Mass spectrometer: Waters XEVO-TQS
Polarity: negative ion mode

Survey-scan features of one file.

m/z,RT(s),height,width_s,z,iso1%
195.708,415,5.9e5,58,-,-
195.004,417,3.3e6,32,-,-
167.026,417,2.7e6,11,-,-
195.132,417,2.2e6,21,-,-
273.427,417,2.1e6,11,-,-
240.906,417,9.9e5,16,-,-
193.275,417,7.6e5,26,-,-
196.156,417,7.5e5,29,-,-
119.137,417,7.3e5,34,-,-
192.891,417,6.8e5,24,-,-
114.848,417,5.5e5,34,-,-
95.064,420,3.8e6,53,-,-
105.884,420,2.7e6,16,-,-
105.948,420,2.5e6,26,-,-
166.578,420,2.3e6,16,-,-
166.642,420,2.1e6,18,-,-
105.820,420,2.1e6,16,-,-
106.141,420,1.9e6,32,-,-
255.310,420,1.8e6,21,-,-
105.692,420,1.5e6,42,-,-
232.711,420,1.2e6,50,-,-
196.092,420,9.6e5,29,-,-
116.384,420,9.1e5,32,-,-
174.133,420,7.2e5,37,-,-
221.252,420,6.7e5,26,-,-
154.542,423,1.4e6,18,-,-
196.924,423,1.4e6,37,-,-
94.424,423,1.2e6,50,-,-
194.299,423,1.2e6,13,-,-
156.975,423,7.4e5,18,-,-
244.683,423,7.4e5,16,-,-
97.177,423,6.9e5,29,-,-
118.753,423,6.9e5,32,-,-
282.902,423,4.8e5,21,-,-
196.220,423,4.7e5,18,-,-
172.660,425,4.0e6,16,-,-
117.921,425,1.0e6,32,-,-
118.881,425,9.5e5,34,-,-
167.154,428,2.4e6,26,-,-
232.967,428,1.6e6,24,-,-
118.689,428,1.3e6,16,-,-
254.862,428,1.2e6,21,-,-
61.835,428,1.0e6,18,-,-
178.870,428,7.5e5,13,-,-
244.747,428,7.4e5,16,-,-
254.798,428,5.4e5,24,-,-
221.060,431,1.5e6,32,-,-
166.898,431,1.4e6,18,-,-
208.832,431,1.3e6,21,-,-
273.491,431,1.3e6,16,-,-
254.990,431,1.1e6,32,-,-
202.942,431,1.0e6,13,-,-
166.514,431,9.3e5,50,-,-
164.914,431,7.9e5,29,-,-
283.094,431,7.8e5,18,-,-
232.775,431,6.8e5,53,-,-
194.555,433,2.7e6,50,-,-
159.024,433,1.1e6,74,-,-
254.734,433,9.1e5,21,-,-
166.706,436,1.8e6,53,-,-
197.116,436,1.3e6,74,-,-
119.009,436,9.9e5,53,-,-
165.106,436,9.3e5,32,-,-
232.839,436,9.1e5,16,-,-
198.909,436,8.7e5,13,-,-
194.619,438,3.5e6,13,-,-
234.824,438,7.1e5,29,-,-
232.455,438,6.8e5,24,-,-
178.166,438,5.5e5,21,-,-
255.502,441,1.4e6,34,-,-
255.438,441,1.2e6,34,-,-
131.174,441,8.2e5,29,-,-
223.108,441,8.0e5,29,-,-
220.996,441,6.5e5,26,-,-
273.875,444,1.6e6,34,-,-
172.404,444,1.4e6,45,-,-
274.003,444,1.2e6,24,-,-
195.324,444,1.2e6,37,-,-
208.768,444,1.2e6,29,-,-
195.900,444,1.0e6,11,-,-
173.364,444,9.3e5,18,-,-
198.845,444,6.6e5,21,-,-
154.926,446,2.3e6,11,-,-
211.009,446,1.3e6,29,-,-
255.054,446,1.1e6,34,-,-
232.647,446,1.0e6,74,-,-
468.673,446,8.8e5,18,-,-
159.280,446,6.3e5,26,-,-
179.126,446,5.9e5,24,-,-
109.214,449,8.4e5,24,-,-
272.595,449,7.3e5,34,-,-
161.072,449,7.3e5,24,-,-
118.817,452,1.8e6,16,-,-
255.374,452,1.2e6,21,-,-
220.868,452,1.1e6,24,-,-
118.753,452,9.6e5,26,-,-
195.772,452,9.4e5,29,-,-
118.945,452,9.4e5,53,-,-
274.196,452,9.1e5,21,-,-
166.834,454,1.8e6,16,-,-
